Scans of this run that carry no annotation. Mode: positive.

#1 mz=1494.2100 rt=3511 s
| ProductMz | INTENSITY |
| ----- | ----- |
| 746.7167 | 85 |
| 747.7490 | 100 |
| 748.7419 | 24 |
| 760.7229 | 12 |
| 761.7845 | 15 |
| 762.7950 | 5 |
| 929.8324 | 7 |
| 930.8503 | 11 |
| 1434.4138 | 5 |

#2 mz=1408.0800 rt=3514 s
| ProductMz | INTENSITY |
| ----- | ----- |
| 364.2963 | 26 |
| 365.2990 | 40 |
| 563.5944 | 25 |
| 702.7936 | 23 |
| 703.6580 | 77 |
| 704.5759 | 100 |
| 705.5515 | 55 |
| 706.7261 | 25 |
| 926.9456 | 39 |
| 928.0228 | 27 |

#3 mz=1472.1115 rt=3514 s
| ProductMz | INTENSITY |
| ----- | ----- |
| 364.3904 | 13 |
| 629.6971 | 65 |
| 630.7073 | 98 |
| 631.8041 | 53 |
| 703.6185 | 23 |
| 770.7664 | 58 |
| 771.9382 | 100 |
| 772.8622 | 54 |
| 994.0057 | 15 |
| 995.0966 | 18 |

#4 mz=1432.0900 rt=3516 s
| ProductMz | INTENSITY |
| ----- | ----- |
| 340.3492 | 22 |
| 390.2428 | 34 |
| 702.6298 | 34 |
| 703.6346 | 65 |
| 704.6520 | 35 |
| 728.6108 | 60 |
| 729.6550 | 100 |
| 730.6720 | 55 |
| 951.9463 | 32 |
| 952.9498 | 37 |

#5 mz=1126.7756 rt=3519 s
| ProductMz | INTENSITY |
| ----- | ----- |
| 498.5028 | 100 |
| 524.5294 | 17 |
| 544.7731 | 25 |
| 640.8336 | 96 |
| 766.7959 | 31 |
| 803.0481 | 60 |
| 828.7083 | 14 |
| 872.7677 | 14 |
| 896.9359 | 15 |
| 1108.9609 | 26 |

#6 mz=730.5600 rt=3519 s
| ProductMz | INTENSITY |
| ----- | ----- |
| 390.3203 | 75 |
| 391.3412 | 100 |
| 392.3707 | 41 |
| 711.6768 | 21 |
| 712.7500 | 25 |

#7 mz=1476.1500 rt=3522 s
| ProductMz | INTENSITY |
| ----- | ----- |
| 629.7233 | 96 |
| 630.7617 | 66 |
| 631.7321 | 78 |
| 632.7416 | 56 |
| 633.7496 | 65 |
| 771.7742 | 55 |
| 772.7975 | 94 |
| 773.9061 | 100 |
| 774.7737 | 70 |
| 996.1688 | 42 |

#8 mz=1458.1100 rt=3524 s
| ProductMz | INTENSITY |
| ----- | ----- |
| 390.2582 | 43 |
| 391.3037 | 35 |
| 587.7501 | 12 |
| 588.6707 | 16 |
| 728.6821 | 55 |
| 729.6865 | 100 |
| 730.7363 | 63 |
| 977.0333 | 9 |
| 977.9460 | 16 |
| 978.9934 | 31 |

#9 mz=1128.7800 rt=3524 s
| ProductMz | INTENSITY |
| ----- | ----- |
| 622.9212 | 23 |
| 642.7134 | 100 |
| 787.0176 | 24 |
| 928.1874 | 19 |
| 967.0582 | 55 |
| 974.1605 | 24 |
| 974.7764 | 25 |
| 1057.0839 | 17 |
| 1093.0686 | 20 |
| 1110.9517 | 22 |

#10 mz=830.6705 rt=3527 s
| ProductMz | INTENSITY |
| ----- | ----- |
| 184.0556 | 18 |
| 246.1512 | 8 |
| 447.4970 | 5 |
| 645.7234 | 37 |
| 689.1636 | 12 |
| 689.8124 | 100 |
| 772.1659 | 5 |
| 772.8397 | 18 |
| 798.9332 | 4 |
| 812.7993 | 16 |

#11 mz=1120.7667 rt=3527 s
| ProductMz | INTENSITY |
| ----- | ----- |
| 263.2450 | 14 |
| 309.3631 | 97 |
| 337.3036 | 100 |
| 520.2151 | 13 |
| 545.5687 | 19 |
| 777.5909 | 33 |
| 838.7363 | 14 |
| 951.2169 | 15 |
| 1008.3876 | 18 |
| 1085.1080 | 17 |

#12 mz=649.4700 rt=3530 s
| ProductMz | INTENSITY |
| ----- | ----- |
| 264.2679 | 56 |
| 265.2532 | 25 |
| 282.2781 | 58 |
| 283.2816 | 11 |
| 300.2888 | 100 |
| 301.2927 | 25 |
| 537.3016 | 11 |
| 593.3922 | 8 |
| 630.6163 | 19 |
| 631.6208 | 16 |

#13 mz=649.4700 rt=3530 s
| ProductMz | INTENSITY |
| ----- | ----- |
| 264.2854 | 5 |
| 282.3009 | 5 |
| 300.3135 | 10 |
| 537.3904 | 10 |
| 592.6364 | 22 |
| 593.5193 | 100 |
| 630.7716 | 9 |
| 631.7542 | 6 |

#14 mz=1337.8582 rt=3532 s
| ProductMz | INTENSITY |
| ----- | ----- |
| 527.3728 | 8 |
| 566.8641 | 11 |
| 770.7527 | 21 |
| 771.8412 | 11 |
| 772.7776 | 100 |
| 788.6990 | 6 |
| 971.7125 | 9 |
| 973.7274 | 6 |
| 1278.3884 | 8 |
| 1320.2166 | 6 |

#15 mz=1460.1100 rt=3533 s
| ProductMz | INTENSITY |
| ----- | ----- |
| 390.2825 | 40 |
| 391.3730 | 45 |
| 392.3493 | 32 |
| 591.5636 | 29 |
| 728.6539 | 55 |
| 729.6661 | 89 |
| 730.6224 | 100 |
| 731.6881 | 83 |
| 732.7354 | 32 |
| 980.9578 | 43 |

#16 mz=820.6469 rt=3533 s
| ProductMz | INTENSITY |
| ----- | ----- |
| 104.1069 | 8 |
| 184.0728 | 100 |
| 255.2310 | 35 |
| 283.2625 | 83 |
| 311.2937 | 36 |
| 820.6368 | 6 |

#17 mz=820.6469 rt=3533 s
| ProductMz | INTENSITY |
| ----- | ----- |
| 184.0198 | 17 |
| 255.1134 | 37 |
| 283.2104 | 100 |
| 311.3090 | 70 |
| 635.7274 | 30 |
| 679.6676 | 40 |
| 761.7186 | 5 |
| 762.7952 | 9 |
| 802.6836 | 24 |
| 803.8154 | 6 |

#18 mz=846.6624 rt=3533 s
| ProductMz | INTENSITY |
| ----- | ----- |
| 104.1068 | 56 |
| 184.0727 | 100 |
| 283.2633 | 5 |
| 309.2759 | 5 |
| 846.6525 | 15 |

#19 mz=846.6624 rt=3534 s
| ProductMz | INTENSITY |
| ----- | ----- |
| 184.0535 | 9 |
| 659.8340 | 18 |
| 660.8036 | 17 |
| 661.7493 | 100 |
| 788.7906 | 19 |
| 828.9458 | 16 |

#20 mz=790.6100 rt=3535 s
| ProductMz | INTENSITY |
| ----- | ----- |
| 184.0107 | 55 |
| 185.0289 | 15 |
| 186.1420 | 4 |
| 605.5359 | 100 |

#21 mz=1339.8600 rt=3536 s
| ProductMz | INTENSITY |
| ----- | ----- |
| 772.7107 | 100 |
| 773.7252 | 33 |
| 774.8464 | 23 |
| 1322.1859 | 7 |

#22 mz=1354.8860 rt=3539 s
| ProductMz | INTENSITY |
| ----- | ----- |
| 566.7267 | 14 |
| 568.6156 | 6 |
| 770.8442 | 22 |
| 786.8271 | 26 |
| 788.6166 | 100 |
| 789.7520 | 57 |
| 790.7819 | 5 |
| 1088.8104 | 4 |

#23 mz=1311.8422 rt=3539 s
| ProductMz | INTENSITY |
| ----- | ----- |
| 566.7243 | 9 |
| 687.7156 | 5 |
| 744.9780 | 16 |
| 745.7537 | 6 |
| 746.8546 | 100 |
| 772.8054 | 14 |
| 790.0278 | 11 |
| 1108.7477 | 5 |
| 1163.7491 | 4 |
| 1293.9889 | 8 |

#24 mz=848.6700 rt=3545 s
| ProductMz | INTENSITY |
| ----- | ----- |
| 184.0627 | 100 |
| 246.1461 | 22 |
| 661.7710 | 25 |
| 663.8038 | 44 |
| 665.7262 | 15 |
| 788.7582 | 30 |
| 789.7240 | 82 |
| 790.8121 | 90 |
| 813.1011 | 11 |
| 830.9336 | 65 |

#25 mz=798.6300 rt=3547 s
| ProductMz | INTENSITY |
| ----- | ----- |
| 184.0411 | 100 |
| 655.6086 | 6 |
| 656.6750 | 10 |
| 657.7159 | 91 |

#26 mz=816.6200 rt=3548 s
| ProductMz | INTENSITY |
| ----- | ----- |
| 184.0391 | 36 |
| 185.1121 | 12 |
| 186.1036 | 4 |
| 631.6907 | 100 |

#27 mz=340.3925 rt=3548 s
| ProductMz | INTENSITY |
| ----- | ----- |
| 95.1016 | 25 |
| 109.1315 | 10 |
| 122.0134 | 12 |
| 122.9872 | 10 |
| 136.1351 | 21 |
| 163.0506 | 11 |
| 247.1863 | 21 |
| 248.2213 | 90 |
| 266.3016 | 100 |
| 322.3269 | 26 |

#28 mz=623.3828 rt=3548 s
| ProductMz | INTENSITY |
| ----- | ----- |
| 455.1966 | 24 |
| 511.2594 | 100 |
| 567.3213 | 29 |

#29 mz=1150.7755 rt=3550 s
| ProductMz | INTENSITY |
| ----- | ----- |
| 309.6907 | 15 |
| 494.2973 | 33 |
| 575.5557 | 21 |
| 646.8542 | 47 |
| 664.7899 | 37 |
| 826.8726 | 48 |
| 866.6852 | 31 |
| 987.1624 | 13 |
| 988.9103 | 100 |
| 1133.0061 | 33 |

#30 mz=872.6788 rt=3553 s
| ProductMz | INTENSITY |
| ----- | ----- |
| 184.0248 | 36 |
| 685.8400 | 9 |
| 686.7764 | 12 |
| 687.6879 | 82 |
| 751.7325 | 14 |
| 760.7985 | 11 |
| 813.7137 | 10 |
| 814.7462 | 100 |
| 854.7634 | 45 |
| 855.6564 | 6 |

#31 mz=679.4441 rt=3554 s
| ProductMz | INTENSITY |
| ----- | ----- |
| 112.9731 | 4 |
| 179.8129 | 5 |
| 184.0732 | 5 |
| 208.8493 | 4 |
| 510.2856 | 17 |
| 511.2881 | 22 |
| 565.3467 | 6 |
| 566.3448 | 38 |
| 567.3488 | 100 |
| 623.4152 | 10 |

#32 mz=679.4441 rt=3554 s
| ProductMz | INTENSITY |
| ----- | ----- |
| 323.2381 | 5 |
| 538.5499 | 17 |
| 567.4694 | 6 |
| 621.7891 | 4 |
| 622.4974 | 34 |
| 623.5162 | 100 |
| 661.6888 | 14 |
| 662.7960 | 8 |

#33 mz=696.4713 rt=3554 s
| ProductMz | INTENSITY |
| ----- | ----- |
| 321.9946 | 9 |
| 440.4293 | 6 |
| 523.4113 | 7 |
| 551.7468 | 10 |
| 565.7845 | 5 |
| 623.5312 | 16 |
| 639.7921 | 5 |
| 677.8157 | 19 |
| 678.7596 | 100 |
| 679.6915 | 50 |

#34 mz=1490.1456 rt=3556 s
| ProductMz | INTENSITY |
| ----- | ----- |
| 629.6510 | 63 |
| 637.9088 | 11 |
| 720.5837 | 16 |
| 744.9510 | 14 |
| 746.8976 | 32 |
| 760.6133 | 16 |
| 762.7588 | 30 |
| 770.7804 | 27 |
| 788.8439 | 100 |
| 1204.5500 | 10 |

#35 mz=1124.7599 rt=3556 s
| ProductMz | INTENSITY |
| ----- | ----- |
| 438.1390 | 12 |
| 523.4642 | 18 |
| 538.4076 | 100 |
| 545.4352 | 22 |
| 601.9325 | 13 |
| 638.8594 | 30 |
| 768.7172 | 12 |
| 911.8148 | 12 |
| 1106.8817 | 34 |
| 1107.9669 | 15 |

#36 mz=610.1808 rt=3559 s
| ProductMz | INTENSITY |
| ----- | ----- |
| 149.0446 | 16 |
| 221.0839 | 25 |
| 239.0945 | 17 |
| 281.0506 | 11 |
| 285.0091 | 29 |
| 299.0611 | 22 |
| 355.0694 | 100 |
| 400.9839 | 9 |
| 415.0357 | 9 |
| 418.9946 | 9 |

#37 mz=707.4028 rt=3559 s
| ProductMz | INTENSITY |
| ----- | ----- |
| 183.9923 | 25 |
| 322.0902 | 58 |
| 323.0230 | 21 |
| 333.3544 | 23 |
| 334.2810 | 34 |
| 351.4288 | 100 |
| 609.6088 | 31 |
| 689.8678 | 20 |
| 690.7357 | 60 |
| 691.4541 | 87 |

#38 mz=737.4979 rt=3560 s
| ProductMz | INTENSITY |
| ----- | ----- |
| 184.0728 | 33 |
| 185.0765 | 10 |
| 186.0769 | 8 |
| 292.2989 | 100 |
| 293.3020 | 44 |
| 368.3549 | 5 |

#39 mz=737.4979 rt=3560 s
| ProductMz | INTENSITY |
| ----- | ----- |
| 184.0703 | 23 |
| 185.0582 | 10 |
| 292.2961 | 100 |
| 293.3038 | 38 |
| 368.4121 | 14 |
| 481.4973 | 6 |
| 612.8848 | 7 |
| 681.6012 | 7 |
| 718.8752 | 11 |
| 719.8517 | 19 |

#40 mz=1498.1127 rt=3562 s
| ProductMz | INTENSITY |
| ----- | ----- |
| 341.3548 | 11 |
| 364.3468 | 5 |
| 365.3848 | 4 |
| 390.2705 | 5 |
| 629.6484 | 100 |
| 728.7076 | 35 |
| 770.6953 | 81 |
| 992.9209 | 12 |
| 1019.0360 | 6 |

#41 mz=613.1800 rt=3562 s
| ProductMz | INTENSITY |
| ----- | ----- |
| 149.0443 | 42 |
| 221.0838 | 33 |
| 285.0088 | 44 |
| 286.0093 | 45 |
| 287.0058 | 45 |
| 300.0617 | 28 |
| 355.0689 | 37 |
| 356.0697 | 88 |
| 357.0665 | 91 |
| 358.0669 | 100 |

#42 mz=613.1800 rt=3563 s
| ProductMz | INTENSITY |
| ----- | ----- |
| 282.1379 | 5 |
| 355.0913 | 42 |
| 356.0904 | 77 |
| 357.0760 | 100 |
| 358.0977 | 93 |
| 372.1066 | 5 |
| 373.1122 | 5 |
| 556.3690 | 7 |
| 580.1780 | 11 |
| 595.9121 | 9 |

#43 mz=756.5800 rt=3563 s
| ProductMz | INTENSITY |
| ----- | ----- |
| 106.9077 | 7 |
| 146.9816 | 7 |
| 184.0728 | 100 |
| 365.3042 | 51 |
| 366.3074 | 98 |
| 367.3100 | 69 |
| 390.2770 | 11 |
| 391.2781 | 16 |
| 392.2812 | 6 |
| 564.1367 | 5 |

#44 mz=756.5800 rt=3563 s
| ProductMz | INTENSITY |
| ----- | ----- |
| 365.3149 | 17 |
| 366.3339 | 28 |
| 367.3409 | 19 |
| 390.3447 | 68 |
| 391.2961 | 100 |
| 392.2742 | 57 |
| 738.5797 | 36 |

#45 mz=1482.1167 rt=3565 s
| ProductMz | INTENSITY |
| ----- | ----- |
| 364.3320 | 15 |
| 365.3669 | 35 |
| 390.3917 | 51 |
| 728.6735 | 92 |
| 729.7940 | 62 |
| 754.1201 | 15 |
| 754.7732 | 97 |
| 755.7384 | 100 |
| 976.9688 | 16 |
| 978.0762 | 30 |

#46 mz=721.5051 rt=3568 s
| ProductMz | INTENSITY |
| ----- | ----- |
| 184.0893 | 100 |
| 185.1077 | 20 |
| 579.6581 | 8 |
| 580.7072 | 49 |
| 581.7081 | 39 |
| 663.7000 | 22 |
| 705.6698 | 5 |

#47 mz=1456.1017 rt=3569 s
| ProductMz | INTENSITY |
| ----- | ----- |
| 364.2884 | 17 |
| 365.3742 | 14 |
| 390.3219 | 14 |
| 392.4617 | 4 |
| 587.6565 | 15 |
| 710.7761 | 6 |
| 728.6594 | 100 |
| 754.6703 | 10 |
| 950.8954 | 11 |
| 977.1017 | 9 |

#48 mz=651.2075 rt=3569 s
| ProductMz | INTENSITY |
| ----- | ----- |
| 95.0852 | 6 |
| 283.2624 | 8 |
| 295.2622 | 33 |
| 297.2779 | 100 |
| 298.2815 | 19 |
| 309.2779 | 83 |
| 310.2813 | 17 |
| 311.2934 | 39 |
| 312.2958 | 5 |
| 323.2938 | 5 |

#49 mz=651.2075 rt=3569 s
| ProductMz | INTENSITY |
| ----- | ----- |
| 295.2914 | 31 |
| 297.3153 | 89 |
| 298.3657 | 21 |
| 309.3476 | 100 |
| 310.3664 | 18 |
| 311.3379 | 39 |
| 594.6403 | 9 |
| 595.5132 | 24 |
| 632.8678 | 36 |
| 633.8243 | 25 |

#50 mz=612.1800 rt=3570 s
| ProductMz | INTENSITY |
| ----- | ----- |
| 149.0444 | 24 |
| 221.0835 | 25 |
| 239.0943 | 18 |
| 285.0086 | 25 |
| 287.0059 | 21 |
| 299.0611 | 19 |
| 301.0574 | 16 |
| 355.0689 | 65 |
| 356.0691 | 40 |
| 357.0666 | 100 |

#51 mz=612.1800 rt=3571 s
| ProductMz | INTENSITY |
| ----- | ----- |
| 283.1186 | 5 |
| 355.1053 | 57 |
| 356.1215 | 38 |
| 357.1195 | 100 |
| 373.1636 | 5 |
| 579.2791 | 8 |
| 595.3438 | 5 |

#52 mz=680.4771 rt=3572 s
| ProductMz | INTENSITY |
| ----- | ----- |
| 625.3903 | 9 |
| 663.7291 | 28 |
| 664.5547 | 100 |

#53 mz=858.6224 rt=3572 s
| ProductMz | INTENSITY |
| ----- | ----- |
| 195.0905 | 15 |
| 196.1611 | 100 |
| 246.0755 | 25 |
| 673.7302 | 20 |

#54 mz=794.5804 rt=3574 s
| ProductMz | INTENSITY |
| ----- | ----- |
| 106.9041 | 7 |
| 120.9644 | 7 |
| 164.0077 | 8 |
| 184.0727 | 100 |
| 293.9363 | 7 |
| 316.9567 | 6 |
| 589.5525 | 7 |
| 611.5307 | 7 |
| 653.5373 | 25 |
| 735.5221 | 10 |

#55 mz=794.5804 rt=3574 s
| ProductMz | INTENSITY |
| ----- | ----- |
| 184.0336 | 17 |
| 607.5984 | 10 |
| 609.7067 | 10 |
| 651.9893 | 11 |
| 652.9445 | 9 |
| 653.6472 | 82 |
| 663.7402 | 33 |
| 735.7440 | 100 |
| 750.6685 | 24 |
| 751.6401 | 83 |

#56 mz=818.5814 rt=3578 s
| ProductMz | INTENSITY |
| ----- | ----- |
| 156.1377 | 100 |
| 184.0727 | 29 |
| 185.0762 | 11 |
| 186.0773 | 10 |

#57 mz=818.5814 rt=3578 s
| ProductMz | INTENSITY |
| ----- | ----- |
| 184.1209 | 16 |
| 186.0741 | 4 |
| 607.5251 | 6 |
| 632.7368 | 6 |
| 633.7380 | 100 |
| 663.5043 | 100 |
| 664.2671 | 5 |
| 677.8489 | 5 |
| 775.7394 | 8 |

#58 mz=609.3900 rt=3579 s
| ProductMz | INTENSITY |
| ----- | ----- |
| 440.2044 | 9 |
| 441.2073 | 7 |
| 495.2590 | 7 |
| 496.2676 | 48 |
| 497.2704 | 100 |
| 552.3319 | 15 |
| 553.3331 | 72 |
| 609.3956 | 13 |

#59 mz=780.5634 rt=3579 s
| ProductMz | INTENSITY |
| ----- | ----- |
| 390.4116 | 20 |
| 391.3383 | 35 |
| 392.4485 | 13 |
| 394.3230 | 6 |
| 418.9370 | 6 |
| 600.7603 | 6 |
| 639.2562 | 20 |
| 639.8831 | 100 |
| 665.4847 | 9 |
| 762.8441 | 20 |

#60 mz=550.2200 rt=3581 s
| ProductMz | INTENSITY |
| ----- | ----- |
| 221.1051 | 43 |
| 264.3091 | 24 |
| 265.3099 | 29 |
| 295.1205 | 21 |
| 369.1602 | 39 |
| 443.1539 | 23 |
| 517.1410 | 4 |
| 519.5914 | 7 |
| 531.6489 | 52 |
| 533.1763 | 100 |

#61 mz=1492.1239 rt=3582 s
| ProductMz | INTENSITY |
| ----- | ----- |
| 215.0227 | 6 |
| 327.0761 | 18 |
| 495.2463 | 10 |
| 551.3094 | 12 |
| 605.5493 | 100 |
| 607.3787 | 10 |
| 663.4461 | 7 |
| 664.4549 | 5 |
| 1262.7299 | 5 |
| 1269.4407 | 5 |

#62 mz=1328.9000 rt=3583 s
| ProductMz | INTENSITY |
| ----- | ----- |
| 495.5320 | 32 |
| 496.4165 | 42 |
| 552.4546 | 28 |
| 607.5120 | 17 |
| 609.6050 | 30 |
| 663.5991 | 59 |
| 664.6215 | 100 |
| 665.6005 | 54 |
| 666.5350 | 41 |
| 860.2146 | 19 |

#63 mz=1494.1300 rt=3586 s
| ProductMz | INTENSITY |
| ----- | ----- |
| 605.6421 | 62 |
| 606.6414 | 100 |
| 607.6320 | 52 |
| 746.1188 | 6 |
| 746.7689 | 35 |
| 747.7173 | 53 |
| 748.6499 | 28 |

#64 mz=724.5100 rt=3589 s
| ProductMz | INTENSITY |
| ----- | ----- |
| 364.3862 | 22 |
| 386.2997 | 9 |
| 390.3755 | 13 |
| 441.4132 | 6 |
| 663.7330 | 28 |
| 664.6321 | 28 |
| 665.5811 | 78 |
| 668.8417 | 6 |
| 681.7166 | 100 |
| 706.8701 | 8 |

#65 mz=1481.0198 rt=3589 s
| ProductMz | INTENSITY |
| ----- | ----- |
| 364.3421 | 20 |
| 365.4466 | 28 |
| 390.3469 | 78 |
| 523.7905 | 15 |
| 587.6448 | 18 |
| 613.6027 | 36 |
| 728.6959 | 63 |
| 736.9467 | 17 |
| 754.5790 | 100 |
| 976.8855 | 47 |

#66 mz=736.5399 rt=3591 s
| ProductMz | INTENSITY |
| ----- | ----- |
| 184.0727 | 79 |
| 185.0764 | 20 |
| 186.0765 | 7 |
| 266.2836 | 57 |
| 292.2989 | 100 |
| 495.2648 | 7 |
| 496.2688 | 7 |
| 551.3181 | 24 |
| 552.3315 | 11 |
| 607.3860 | 14 |

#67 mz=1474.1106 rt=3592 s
| ProductMz | INTENSITY |
| ----- | ----- |
| 390.3192 | 8 |
| 587.6755 | 6 |
| 605.6451 | 100 |
| 631.7194 | 6 |
| 728.6682 | 43 |
| 745.7051 | 5 |
| 746.7064 | 58 |
| 995.0659 | 5 |
| 997.0216 | 6 |

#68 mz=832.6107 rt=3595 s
| ProductMz | INTENSITY |
| ----- | ----- |
| 124.9995 | 7 |
| 184.0728 | 100 |
| 185.0764 | 11 |
| 246.0882 | 17 |

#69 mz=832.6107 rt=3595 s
| ProductMz | INTENSITY |
| ----- | ----- |
| 184.0155 | 100 |
| 185.0214 | 13 |
| 246.0755 | 7 |
| 691.7865 | 5 |
| 814.8628 | 11 |

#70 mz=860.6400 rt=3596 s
| ProductMz | INTENSITY |
| ----- | ----- |
| 196.0817 | 83 |
| 197.1279 | 44 |
| 198.1794 | 100 |
| 246.0564 | 38 |
| 247.0738 | 15 |
| 605.7054 | 44 |
| 675.7732 | 54 |
| 800.8240 | 20 |
| 801.8162 | 39 |
| 842.8324 | 31 |

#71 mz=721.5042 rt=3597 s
| ProductMz | INTENSITY |
| ----- | ----- |
| 166.0347 | 8 |
| 184.0648 | 100 |
| 357.3786 | 4 |
| 579.6702 | 9 |
| 580.6197 | 19 |
| 586.2953 | 8 |
| 663.5825 | 11 |
| 664.8081 | 10 |
| 704.8647 | 6 |

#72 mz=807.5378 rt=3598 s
| ProductMz | INTENSITY |
| ----- | ----- |
| 130.0707 | 6 |
| 142.1221 | 9 |
| 143.1246 | 10 |
| 184.0727 | 100 |
| 185.0767 | 19 |
| 246.0881 | 14 |
| 417.4974 | 6 |
| 440.1850 | 8 |
| 538.1923 | 6 |
| 792.4252 | 7 |

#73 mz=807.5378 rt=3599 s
| ProductMz | INTENSITY |
| ----- | ----- |
| 184.1900 | 14 |
| 185.1142 | 6 |
| 664.5424 | 6 |
| 665.9944 | 28 |
| 666.7030 | 100 |
| 747.8578 | 8 |
| 748.7327 | 16 |
| 749.7812 | 12 |
| 758.3793 | 26 |
| 790.0426 | 9 |

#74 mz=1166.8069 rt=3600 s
| ProductMz | INTENSITY |
| ----- | ----- |
| 541.5842 | 28 |
| 592.6021 | 17 |
| 604.4525 | 16 |
| 680.7899 | 100 |
| 842.5646 | 16 |
| 883.0273 | 18 |
| 1002.9749 | 17 |
| 1004.9916 | 19 |
| 1055.1382 | 60 |
| 1109.0616 | 29 |

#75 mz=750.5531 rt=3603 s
| ProductMz | INTENSITY |
| ----- | ----- |
| 184.1498 | 19 |
| 607.6553 | 40 |
| 608.7632 | 25 |
| 609.8015 | 99 |
| 626.7242 | 10 |
| 649.7543 | 10 |
| 663.6238 | 62 |
| 692.7600 | 9 |
| 707.6738 | 100 |
| 732.7179 | 22 |

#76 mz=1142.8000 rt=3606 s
| ProductMz | INTENSITY |
| ----- | ----- |
| 477.0118 | 19 |
| 510.4354 | 23 |
| 538.6151 | 100 |
| 540.4825 | 17 |
| 638.9015 | 34 |
| 656.6779 | 45 |
| 980.3782 | 33 |
| 1061.6039 | 76 |
| 1083.0121 | 38 |
| 1125.0679 | 27 |

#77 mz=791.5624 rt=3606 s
| ProductMz | INTENSITY |
| ----- | ----- |
| 184.0727 | 100 |
| 185.0764 | 33 |
| 186.0771 | 22 |

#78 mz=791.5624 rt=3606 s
| ProductMz | INTENSITY |
| ----- | ----- |
| 184.0265 | 17 |
| 185.0301 | 9 |
| 186.0600 | 6 |
| 605.6543 | 13 |
| 606.6307 | 100 |

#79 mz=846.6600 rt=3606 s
| ProductMz | INTENSITY |
| ----- | ----- |
| 591.6824 | 6 |
| 659.7524 | 13 |
| 660.7435 | 16 |
| 661.7881 | 100 |
| 705.8191 | 5 |
| 788.7891 | 9 |
| 828.9458 | 6 |

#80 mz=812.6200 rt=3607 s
| ProductMz | INTENSITY |
| ----- | ----- |
| 184.0956 | 100 |
| 185.0873 | 6 |
| 627.6520 | 7 |
| 753.8097 | 11 |
| 754.7434 | 9 |
| 794.8748 | 12 |

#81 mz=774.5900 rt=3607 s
| ProductMz | INTENSITY |
| ----- | ----- |
| 184.0563 | 33 |
| 631.6608 | 9 |
| 632.7227 | 17 |
| 633.6719 | 100 |

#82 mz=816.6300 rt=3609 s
| ProductMz | INTENSITY |
| ----- | ----- |
| 184.0917 | 100 |
| 185.0841 | 24 |
| 186.0878 | 10 |
| 631.7001 | 48 |

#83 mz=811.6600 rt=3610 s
| ProductMz | INTENSITY |
| ----- | ----- |
| 184.0060 | 100 |
| 628.6358 | 13 |
| 670.7765 | 13 |
| 751.6504 | 6 |
| 752.6509 | 64 |
| 793.8077 | 32 |

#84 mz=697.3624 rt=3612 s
| ProductMz | INTENSITY |
| ----- | ----- |
| 280.3080 | 18 |
| 305.3295 | 11 |
| 323.3350 | 60 |
| 324.3506 | 100 |
| 340.0255 | 30 |
| 341.0402 | 15 |
| 642.6578 | 5 |
| 679.8292 | 27 |
| 680.6496 | 49 |
| 681.4730 | 82 |

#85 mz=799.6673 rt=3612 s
| ProductMz | INTENSITY |
| ----- | ----- |
| 184.0168 | 100 |
| 658.6814 | 15 |
| 781.7684 | 21 |

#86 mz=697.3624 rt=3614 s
| ProductMz | INTENSITY |
| ----- | ----- |
| 305.3306 | 22 |
| 323.3469 | 100 |
| 340.0709 | 25 |
| 678.9664 | 6 |
| 680.3575 | 71 |

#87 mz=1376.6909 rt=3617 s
| ProductMz | INTENSITY |
| ----- | ----- |
| 701.5760 | 37 |
| 731.5896 | 30 |
| 773.5673 | 25 |
| 1010.8625 | 100 |
| 1084.9619 | 52 |
| 1171.2179 | 87 |
| 1173.0273 | 52 |
| 1267.9735 | 33 |
| 1345.1328 | 60 |

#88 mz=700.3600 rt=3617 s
| ProductMz | INTENSITY |
| ----- | ----- |
| 323.2953 | 47 |
| 324.3638 | 93 |
| 326.3004 | 14 |
| 341.1576 | 10 |
| 342.1339 | 25 |
| 364.4008 | 41 |
| 390.2198 | 30 |
| 569.7120 | 11 |
| 682.3730 | 50 |
| 683.3862 | 100 |

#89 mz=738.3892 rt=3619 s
| ProductMz | INTENSITY |
| ----- | ----- |
| 264.2665 | 5 |
| 266.2834 | 100 |
| 267.2869 | 92 |
| 268.2901 | 15 |
| 495.2518 | 6 |
| 551.3220 | 9 |
| 607.3883 | 6 |

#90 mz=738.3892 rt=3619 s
| ProductMz | INTENSITY |
| ----- | ----- |
| 266.3339 | 61 |
| 267.3094 | 56 |
| 607.6693 | 9 |
| 663.6088 | 100 |
| 664.7050 | 9 |
| 694.5220 | 7 |
| 695.6215 | 31 |
| 720.7654 | 9 |

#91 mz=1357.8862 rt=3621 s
| ProductMz | INTENSITY |
| ----- | ----- |
| 708.5419 | 9 |
| 746.7234 | 12 |
| 774.7316 | 12 |
| 789.8975 | 100 |
| 790.8269 | 22 |
| 794.8850 | 7 |
| 1067.1338 | 21 |
| 1140.0004 | 7 |
| 1155.2147 | 13 |
| 1297.6808 | 7 |

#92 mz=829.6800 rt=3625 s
| ProductMz | INTENSITY |
| ----- | ----- |
| 184.0441 | 100 |
| 309.3643 | 34 |
| 310.3311 | 13 |
| 770.7842 | 6 |
| 811.8110 | 43 |

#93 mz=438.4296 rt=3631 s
| ProductMz | INTENSITY |
| ----- | ----- |
| 380.4082 | 100 |
| 381.0354 | 6 |
| 383.1591 | 17 |

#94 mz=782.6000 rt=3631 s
| ProductMz | INTENSITY |
| ----- | ----- |
| 109.1012 | 4 |
| 146.9814 | 31 |
| 184.0726 | 52 |
| 390.2759 | 12 |
| 391.3181 | 51 |
| 392.3222 | 100 |
| 393.3262 | 69 |
| 577.5179 | 12 |
| 599.4982 | 31 |
| 723.4875 | 20 |

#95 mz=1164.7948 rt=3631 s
| ProductMz | INTENSITY |
| ----- | ----- |
| 550.5209 | 39 |
| 578.4528 | 42 |
| 660.9693 | 37 |
| 900.8572 | 62 |
| 1001.8521 | 39 |
| 1064.8925 | 34 |
| 1133.1752 | 60 |
| 1146.8483 | 57 |
| 1147.7539 | 100 |
| 1149.7567 | 36 |

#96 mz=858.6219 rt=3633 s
| ProductMz | INTENSITY |
| ----- | ----- |
| 184.1080 | 9 |
| 196.1688 | 100 |
| 246.0758 | 21 |
| 673.8453 | 48 |
| 717.8359 | 8 |
| 800.7877 | 5 |
| 840.9551 | 9 |

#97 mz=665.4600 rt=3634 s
| ProductMz | INTENSITY |
| ----- | ----- |
| 309.2782 | 97 |
| 310.2815 | 27 |
| 311.2938 | 100 |
| 312.2969 | 26 |
| 496.2700 | 4 |
| 497.2719 | 6 |
| 552.3320 | 5 |
| 553.3335 | 11 |
| 609.3958 | 7 |

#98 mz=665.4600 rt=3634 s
| ProductMz | INTENSITY |
| ----- | ----- |
| 309.2472 | 56 |
| 310.2375 | 12 |
| 311.2831 | 61 |
| 312.2634 | 14 |
| 552.4834 | 6 |
| 553.4581 | 13 |
| 608.5391 | 27 |
| 609.4946 | 100 |

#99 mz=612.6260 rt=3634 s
| ProductMz | INTENSITY |
| ----- | ----- |
| 356.2414 | 6 |
| 357.1899 | 9 |
| 468.5450 | 10 |
| 482.7039 | 11 |
| 510.6820 | 14 |
| 524.6803 | 13 |
| 538.6154 | 15 |
| 552.7191 | 13 |
| 566.7262 | 9 |
| 594.7203 | 100 |

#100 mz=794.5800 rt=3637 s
| ProductMz | INTENSITY |
| ----- | ----- |
| 120.9658 | 54 |
| 144.1016 | 8 |
| 146.9813 | 7 |
| 164.0078 | 88 |
| 184.0726 | 64 |
| 368.3507 | 9 |
| 369.3530 | 9 |
| 631.5641 | 72 |
| 653.5460 | 100 |
| 751.5189 | 12 |

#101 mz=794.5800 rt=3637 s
| ProductMz | INTENSITY |
| ----- | ----- |
| 653.6692 | 65 |
| 670.7933 | 6 |
| 671.7668 | 7 |
| 735.6481 | 24 |
| 751.6703 | 100 |

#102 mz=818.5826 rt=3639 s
| ProductMz | INTENSITY |
| ----- | ----- |
| 156.1378 | 100 |
| 184.0726 | 40 |
| 185.0762 | 10 |
| 186.0771 | 7 |

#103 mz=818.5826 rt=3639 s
| ProductMz | INTENSITY |
| ----- | ----- |
| 632.7097 | 6 |
| 633.7037 | 100 |
| 663.6318 | 16 |
| 775.7450 | 15 |
| 800.8370 | 6 |

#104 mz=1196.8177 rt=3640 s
| ProductMz | INTENSITY |
| ----- | ----- |
| 537.6746 | 36 |
| 586.4322 | 44 |
| 610.3886 | 25 |
| 692.9465 | 25 |
| 710.9252 | 56 |
| 785.2509 | 27 |
| 872.9330 | 100 |
| 890.9191 | 28 |
| 919.8118 | 34 |
| 1179.1740 | 81 |

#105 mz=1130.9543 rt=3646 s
| ProductMz | INTENSITY |
| ----- | ----- |
| 256.7573 | 31 |
| 278.2842 | 100 |
| 280.7731 | 32 |
| 357.9185 | 29 |
| 383.1594 | 30 |
| 416.6608 | 30 |
| 680.7175 | 31 |
| 815.4796 | 30 |
| 968.6931 | 66 |
| 969.7225 | 39 |

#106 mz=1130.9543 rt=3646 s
| ProductMz | INTENSITY |
| ----- | ----- |
| 278.3075 | 17 |
| 499.4059 | 11 |
| 626.7716 | 29 |
| 644.8584 | 18 |
| 788.7708 | 6 |
| 806.8834 | 10 |
| 968.9556 | 100 |
| 969.8256 | 24 |
| 970.6494 | 9 |
| 1113.1600 | 10 |

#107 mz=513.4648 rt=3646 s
| ProductMz | INTENSITY |
| ----- | ----- |
| 145.1158 | 4 |
| 173.0866 | 27 |
| 201.0507 | 100 |
| 219.1591 | 8 |
| 243.1556 | 6 |
| 495.4764 | 9 |

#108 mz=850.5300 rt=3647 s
| ProductMz | INTENSITY |
| ----- | ----- |
| 184.1074 | 22 |
| 246.1423 | 30 |
| 255.2578 | 26 |
| 480.6898 | 57 |
| 665.6147 | 20 |
| 709.7887 | 56 |
| 790.5948 | 37 |
| 791.8143 | 56 |
| 832.1057 | 50 |
| 832.8510 | 100 |

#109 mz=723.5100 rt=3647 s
| ProductMz | INTENSITY |
| ----- | ----- |
| 184.0762 | 53 |
| 371.0780 | 75 |
| 372.1289 | 35 |
| 373.1438 | 59 |
| 663.6141 | 70 |
| 664.6698 | 96 |
| 667.6084 | 45 |
| 704.7980 | 50 |
| 705.8160 | 100 |
| 706.6229 | 49 |

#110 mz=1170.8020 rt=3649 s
| ProductMz | INTENSITY |
| ----- | ----- |
| 666.7861 | 23 |
| 683.9926 | 42 |
| 684.8898 | 100 |
| 846.9860 | 33 |
| 990.9805 | 41 |
| 1008.2382 | 30 |
| 1008.9365 | 100 |
| 1010.1545 | 29 |
| 1153.0739 | 93 |
| 1154.1276 | 19 |

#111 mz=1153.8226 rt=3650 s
| ProductMz | INTENSITY |
| ----- | ----- |
| 498.4338 | 92 |
| 550.5436 | 39 |
| 596.4614 | 56 |
| 648.7826 | 43 |
| 666.9918 | 51 |
| 667.9562 | 56 |
| 668.8326 | 67 |
| 993.1376 | 93 |
| 1074.6327 | 69 |
| 1137.1429 | 100 |

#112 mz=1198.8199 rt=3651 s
| ProductMz | INTENSITY |
| ----- | ----- |
| 654.2598 | 20 |
| 834.6232 | 19 |
| 951.7896 | 30 |
| 958.9843 | 28 |
| 1034.8135 | 20 |
| 1036.9841 | 100 |
| 1097.3241 | 20 |
| 1153.2716 | 31 |
| 1181.1396 | 43 |
| 1182.0096 | 23 |

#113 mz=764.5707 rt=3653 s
| ProductMz | INTENSITY |
| ----- | ----- |
| 184.2052 | 27 |
| 393.4593 | 14 |
| 578.6215 | 14 |
| 579.7058 | 37 |
| 635.6528 | 18 |
| 663.6329 | 38 |
| 664.6794 | 36 |
| 665.6306 | 100 |
| 721.6577 | 44 |
| 746.7156 | 17 |

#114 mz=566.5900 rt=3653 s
| ProductMz | INTENSITY |
| ----- | ----- |
| 267.2486 | 100 |
| 268.1447 | 6 |
| 300.3681 | 9 |
| 310.3813 | 5 |
| 338.4034 | 4 |
| 510.4637 | 4 |
| 548.7166 | 53 |
| 549.6479 | 26 |

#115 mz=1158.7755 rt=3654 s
| ProductMz | INTENSITY |
| ----- | ----- |
| 996.9879 | 100 |
| 997.8782 | 14 |

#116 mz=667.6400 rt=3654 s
| ProductMz | INTENSITY |
| ----- | ----- |
| 610.5863 | 7 |
| 611.5374 | 21 |
| 631.7244 | 7 |
| 648.8208 | 17 |
| 649.7758 | 100 |

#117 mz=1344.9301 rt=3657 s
| ProductMz | INTENSITY |
| ----- | ----- |
| 740.8739 | 33 |
| 761.5634 | 63 |
| 837.3081 | 38 |
| 949.8158 | 31 |
| 1054.0786 | 100 |
| 1060.9799 | 48 |
| 1187.3125 | 40 |
| 1258.1515 | 54 |
| 1301.9480 | 29 |
| 1327.1738 | 58 |

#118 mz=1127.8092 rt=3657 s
| ProductMz | INTENSITY |
| ----- | ----- |
| 498.3570 | 100 |
| 539.3557 | 98 |
| 568.2142 | 57 |
| 605.7607 | 56 |
| 776.7832 | 62 |
| 956.2231 | 79 |
| 1015.9978 | 81 |
| 1068.1237 | 73 |
| 1092.1261 | 57 |
| 1110.0795 | 71 |

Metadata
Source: Homo sapiens
Mass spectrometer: LTQ Orbitrap Velos
Method: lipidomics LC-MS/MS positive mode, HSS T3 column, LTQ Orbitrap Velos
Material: primary human airway epithelial cells
Treatment: mock infection
Time: 48 h
Study: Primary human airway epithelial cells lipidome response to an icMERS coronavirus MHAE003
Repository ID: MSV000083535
